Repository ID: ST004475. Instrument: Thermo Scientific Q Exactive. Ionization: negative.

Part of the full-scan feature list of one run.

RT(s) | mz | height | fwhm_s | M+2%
72 | 311.296 | 8.9e5 | 3 | -
72 | 331.264 | 8.9e5 | 3 | -
72 | 445.199 | 5.5e5 | 5 | -
72 | 298.047 | 5.3e5 | 7 | -
72 | 307.264 | 4.8e5 | 3 | -
73 | 283.264 | 6.7e7 | 3 | 2
73 | 411.067 | 2.0e7 | 5 | 31
73 | 303.233 | 7.6e6 | 3 | -
73 | 281.248 | 5.6e6 | 3 | -
73 | 585.510 | 3.1e6 | 3 | 7
73 | 299.026 | 2.0e6 | 9 | -
73 | 493.070 | 9.6e5 | 3 | 30
73 | 217.976 | 8.1e5 | 15 | -
73 | 148.028 | 6.5e5 | 11 | -
73 | 269.249 | 5.8e5 | 3 | -
73 | 305.248 | 4.8e5 | 3 | -
73 | 223.134 | 3.9e5 | 5 | -
73 | 300.026 | 3.9e5 | 8 | -
74 | 255.233 | 4.6e7 | 3 | -
74 | 279.233 | 3.6e6 | 3 | -
74 | 301.217 | 1.6e6 | 3 | -
74 | 337.236 | 9.1e5 | 2 | -
74 | 356.190 | 4.7e5 | 3 | -
74 | 297.243 | 2.1e6 | 3 | -
74 | 322.184 | 1.9e6 | 3 | -
74 | 282.153 | 1.5e6 | 3 | -
74 | 269.212 | 1.0e6 | 4 | -
74 | 299.259 | 9.9e5 | 3 | -
74 | 271.228 | 8.4e5 | 3 | -
74 | 330.174 | 7.0e5 | 3 | -
74 | 554.346 | 6.7e5 | 3 | -
74 | 582.377 | 6.0e5 | 3 | -
74 | 301.015 | 5.3e5 | 2 | -
74 | 220.073 | 5.2e5 | 11 | -
74 | 299.202 | 5.2e5 | 3 | -
74 | 291.164 | 5.0e5 | 3 | -
74 | 305.179 | 4.9e5 | 3 | -
74 | 300.200 | 4.9e5 | 3 | -
74 | 258.153 | 4.5e5 | 3 | -
74 | 304.159 | 4.2e5 | 3 | -
74 | 602.346 | 4.1e5 | 3 | -
74 | 227.202 | 3.9e5 | 3 | -
74 | 241.039 | 3.9e5 | 6 | -
74 | 320.169 | 3.9e5 | 2 | -
74 | 317.160 | 3.8e5 | 10 | -
74 | 217.108 | 3.8e5 | 5 | -
74 | 286.185 | 3.8e5 | 3 | -
75 | 293.176 | 2.3e6 | 4 | -
75 | 244.137 | 1.1e6 | 5 | -
75 | 242.176 | 8.5e5 | 6 | -
75 | 242.122 | 8.4e5 | 7 | -
75 | 225.008 | 8.0e5 | 15 | -
75 | 301.166 | 5.9e5 | 14 | -
75 | 276.127 | 5.1e5 | 4 | -
75 | 213.150 | 4.1e5 | 9 | -
75 | 333.155 | 3.6e5 | 8 | -
75 | 174.992 | 5.0e5 | 9 | -
76 | 243.123 | 5.2e5 | 10 | -
76 | 138.988 | 4.0e5 | 9 | -
76 | 314.946 | 3.9e5 | 11 | -
76 | 289.129 | 3.8e5 | 10 | -
76 | 83.025 | 6.6e6 | 18 | -
76 | 259.118 | 1.2e6 | 9 | -
76 | 125.899 | 7.8e5 | 11 | -
76 | 273.134 | 5.3e5 | 10 | -
76 | 233.103 | 5.2e5 | 9 | -
76 | 127.001 | 5.0e5 | 13 | -
76 | 231.087 | 5.0e5 | 9 | -
76 | 291.145 | 4.3e5 | 9 | -
76 | 245.103 | 4.0e5 | 9 | -
76 | 105.017 | 3.6e5 | 12 | -
77 | 141.017 | 6.4e7 | 17 | -
77 | 217.003 | 7.5e6 | 13 | -
77 | 123.902 | 2.5e6 | 11 | -
77 | 116.929 | 1.4e6 | 9 | -
77 | 145.051 | 1.2e6 | 10 | -
77 | 125.900 | 1.0e6 | 11 | -
77 | 474.063 | 9.3e5 | 10 | -
77 | 158.939 | 8.0e5 | 9 | -
77 | 103.040 | 7.8e5 | 14 | -
77 | 215.092 | 7.4e5 | 10 | -
77 | 277.129 | 7.2e5 | 9 | -
77 | 299.006 | 6.3e5 | 10 | -
77 | 160.935 | 5.9e5 | 9 | -
77 | 143.021 | 5.6e5 | 15 | -
77 | 165.019 | 5.3e5 | 11 | -
77 | 175.061 | 4.9e5 | 9 | -
77 | 127.040 | 3.9e5 | 11 | -
77 | 305.023 | 3.9e5 | 9 | -
77 | 161.082 | 3.6e5 | 10 | -
78 | 201.025 | 2.3e6 | 16 | 14
78 | 223.020 | 1.6e6 | 11 | -
78 | 187.097 | 6.5e5 | 10 | -
78 | 177.077 | 6.3e5 | 9 | -
78 | 234.976 | 6.0e5 | 13 | -
78 | 117.056 | 4.6e5 | 13 | -
78 | 201.077 | 4.3e5 | 10 | -
78 | 155.874 | 3.8e5 | 7 | -
78 | 203.092 | 3.7e5 | 9 | -
78 | 147.946 | 3.6e5 | 6 | -
78 | 159.066 | 8.4e5 | 11 | -
78 | 137.024 | 4.0e5 | 15 | -
79 | 110.976 | 4.3e5 | 8 | -
79 | 173.045 | 3.8e5 | 9 | -
79 | 92.975 | 4.1e5 | 17 | -
80 | 105.989 | 1.2e6 | 18 | -
80 | 138.020 | 9.5e5 | 28 | -
80 | 99.926 | 5.2e5 | 9 | -
80 | 129.019 | 4.2e5 | 11 | -
80 | 80.917 | 8.2e5 | 7 | -
80 | 140.963 | 8.1e5 | 14 | -
80 | 146.966 | 6.7e5 | 7 | -
80 | 78.919 | 6.7e5 | 7 | -
80 | 98.949 | 6.5e5 | 10 | -
80 | 143.915 | 4.5e5 | 7 | -
80 | 144.045 | 4.5e5 | 14 | -
80 | 93.035 | 4.2e5 | 17 | -
81 | 142.020 | 2.9e6 | 16 | -
81 | 172.991 | 1.8e6 | 15 | 5
81 | 119.035 | 7.7e5 | 18 | -
82 | 141.070 | 6.8e5 | 6 | -
83 | 365.246 | 4.5e6 | 6 | 32
83 | 393.278 | 2.8e6 | 6 | 30
84 | 195.811 | 1.9e7 | 7 | -
84 | 153.869 | 3.5e6 | 7 | -
84 | 201.802 | 2.4e6 | 7 | -
84 | 155.866 | 2.1e6 | 7 | -
84 | 172.842 | 8.7e5 | 5 | -
84 | 174.839 | 8.5e5 | 5 | -
84 | 134.866 | 8.4e5 | 16 | -
84 | 197.808 | 2.3e7 | 7 | 48
84 | 134.865 | 1.4e6 | 21 | -
84 | 96.970 | 1.4e6 | 14 | -
84 | 136.863 | 7.3e5 | 15 | -
84 | 196.811 | 4.3e5 | 6 | -
85 | 132.868 | 2.7e6 | 16 | -
85 | 193.815 | 1.2e6 | 7 | -
85 | 167.837 | 1.1e6 | 16 | -
85 | 169.834 | 1.1e6 | 14 | -
85 | 154.869 | 4.4e5 | 7 | -
86 | 98.967 | 5.5e5 | 14 | -
86 | 171.832 | 3.8e5 | 14 | -
86 | 132.900 | 7.0e5 | 7 | -
86 | 447.044 | 6.0e5 | 8 | 68
86 | 192.958 | 3.9e5 | 19 | -
87 | 134.895 | 1.3e7 | 7 | -
87 | 160.842 | 4.5e6 | 20 | -
87 | 136.892 | 4.1e6 | 7 | -
87 | 162.839 | 4.1e6 | 20 | 33
87 | 135.895 | 1.5e6 | 7 | 36
87 | 118.970 | 5.5e5 | 20 | -
87 | 314.975 | 4.8e5 | 15 | -
87 | 162.842 | 1.4e6 | 16 | -
87 | 166.835 | 5.1e5 | 16 | -
87 | 166.836 | 4.2e5 | 15 | -
87 | 128.999 | 3.7e5 | 18 | -
89 | 116.973 | 1.5e6 | 20 | -
94 | 248.023 | 2.9e6 | 18 | 4
97 | 198.954 | 4.4e5 | 25 | -
109 | 85.999 | 2.2e6 | 37 | -
111 | 257.819 | 5.8e5 | 13 | -
111 | 255.822 | 6.1e5 | 13 | -
114 | 160.935 | 4.0e5 | 16 | -
115 | 255.233 | 4.9e6 | 3 | 1
115 | 283.264 | 3.7e6 | 3 | -
115 | 311.169 | 6.8e5 | 12 | 12
115 | 297.243 | 6.6e5 | 2 | -
115 | 299.202 | 5.1e5 | 2 | -
115 | 281.249 | 5.1e5 | 3 | -
115 | 325.184 | 4.3e5 | 12 | 23
115 | 180.034 | 4.2e5 | 3 | -
115 | 297.153 | 3.6e5 | 9 | 28
116 | 293.176 | 4.9e6 | 2 | -
116 | 332.059 | 2.0e6 | 3 | 33
116 | 329.153 | 1.2e6 | 2 | -
116 | 241.012 | 7.4e5 | 2 | -
116 | 242.176 | 6.5e5 | 4 | -
116 | 236.105 | 6.0e5 | 2 | -
116 | 202.091 | 4.7e5 | 2 | -
116 | 356.104 | 4.5e5 | 2 | -
116 | 221.155 | 4.4e5 | 2 | -
116 | 213.150 | 4.3e5 | 2 | -
116 | 95.025 | 4.0e5 | 3 | -
116 | 259.119 | 3.8e5 | 3 | -
116 | 83.025 | 6.2e6 | 3 | -
116 | 248.997 | 1.9e6 | 3 | 4
116 | 554.346 | 7.2e5 | 3 | -
116 | 514.284 | 6.6e5 | 2 | -
116 | 96.970 | 5.9e5 | 20 | -
116 | 582.377 | 5.1e5 | 4 | -
116 | 530.301 | 4.9e5 | 3 | 24
116 | 840.575 | 4.8e5 | 4 | -
116 | 159.030 | 4.7e5 | 2 | -
117 | 134.895 | 3.3e6 | 12 | -
117 | 136.892 | 9.9e5 | 13 | -
117 | 78.919 | 3.9e5 | 6 | -
117 | 135.895 | 3.7e5 | 9 | -
117 | 80.917 | 4.1e5 | 6 | -
118 | 162.842 | 4.5e5 | 16 | -
118 | 164.839 | 4.2e5 | 18 | -
